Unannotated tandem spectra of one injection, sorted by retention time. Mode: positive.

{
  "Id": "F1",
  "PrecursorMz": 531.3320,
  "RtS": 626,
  "mz": [473.3369,409.1403,410.1508,415.2161,409.1219,371.2769,343.2159,252.1259,309.1281,332.2155],
  "rel_int": [100,81,29,26,22,21,18,18,18,18]
}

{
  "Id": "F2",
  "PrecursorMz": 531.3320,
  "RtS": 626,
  "mz": [409.1321,383.2054,479.7240,384.9204,344.2237,469.3316,295.0023,409.1111,398.3104,377.1854],
  "rel_int": [100,80,51,37,36,32,31,30,27,26]
}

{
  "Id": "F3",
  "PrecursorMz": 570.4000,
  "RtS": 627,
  "mz": [103.0380,529.2762,513.3031,369.9561,257.2497,113.0691,377.1298,278.2354,288.1295,525.2737],
  "rel_int": [100,83,81,76,69,65,58,56,56,56]
}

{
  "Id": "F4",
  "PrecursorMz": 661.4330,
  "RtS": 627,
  "mz": [448.0233,599.3466,580.9718,369.2270,621.2327,512.6174,604.4439,221.1476,608.3973,259.0916],
  "rel_int": [100,81,72,70,70,67,65,63,63,58]
}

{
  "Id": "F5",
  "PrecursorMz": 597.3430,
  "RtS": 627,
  "mz": [597.3486,234.8816,281.1099,164.0789,519.3531,330.1628,261.0356,505.2957,569.8503,325.2141],
  "rel_int": [100,12,12,9,8,8,7,7,7,7]
}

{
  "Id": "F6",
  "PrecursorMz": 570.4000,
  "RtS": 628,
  "mz": [103.0414,97.1024,271.2643,133.0824,359.2512,176.1068,389.2475,523.2880,535.5014,508.2918],
  "rel_int": [100,71,70,63,59,50,50,46,46,43]
}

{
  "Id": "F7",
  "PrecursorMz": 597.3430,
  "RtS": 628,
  "mz": [431.2544,591.8231,306.1115,358.6925,528.7402,551.1356,307.1306,553.7897,517.1965,330.9001],
  "rel_int": [100,85,78,76,73,68,63,63,61,59]
}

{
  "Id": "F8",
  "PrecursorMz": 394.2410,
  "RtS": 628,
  "mz": [312.1924,197.1298,239.1776,242.2010,313.2070,353.2024,279.1217,353.1812,85.0684,313.1954],
  "rel_int": [100,44,42,39,36,33,30,28,23,23]
}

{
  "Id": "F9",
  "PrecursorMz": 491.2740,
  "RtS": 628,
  "mz": [107.0946,448.2767,446.2800,218.9921,280.1573,409.8906,329.1833,347.9342,175.0319,220.1378],
  "rel_int": [100,58,56,53,53,53,47,47,44,44]
}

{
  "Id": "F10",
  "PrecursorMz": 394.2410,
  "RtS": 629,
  "mz": [312.1969,142.9474,197.1412,239.1749,354.2078,241.1907,133.0999,195.0766,89.0575,179.0748],
  "rel_int": [100,66,61,47,44,44,29,29,26,26]
}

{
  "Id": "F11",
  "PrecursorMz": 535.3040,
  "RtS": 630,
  "mz": [261.0655,446.3820,477.3203,281.1598,465.2554,433.1714,434.2079,473.9820,55.0577,207.9639],
  "rel_int": [100,58,53,39,32,29,27,27,26,26]
}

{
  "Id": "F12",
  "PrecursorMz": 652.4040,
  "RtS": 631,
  "mz": [511.4012,512.3998,199.1344,255.1615,652.4125,313.2771],
  "rel_int": [100,25,16,13,10,4]
}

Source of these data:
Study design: Root exudates of about 19 cover crop species were profiled by untapped LC-MS/MS in data-dependent acquisition mode. Each species has about three replicates, alongside pooled QC and blank samples. The design supports comparing exudate profiles between species.
Preparation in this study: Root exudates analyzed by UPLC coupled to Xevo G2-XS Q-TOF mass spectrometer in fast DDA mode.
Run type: pooled QC
Project: CoverCrop RootExudates LCMS/MS DDA
Keywords: cover crops
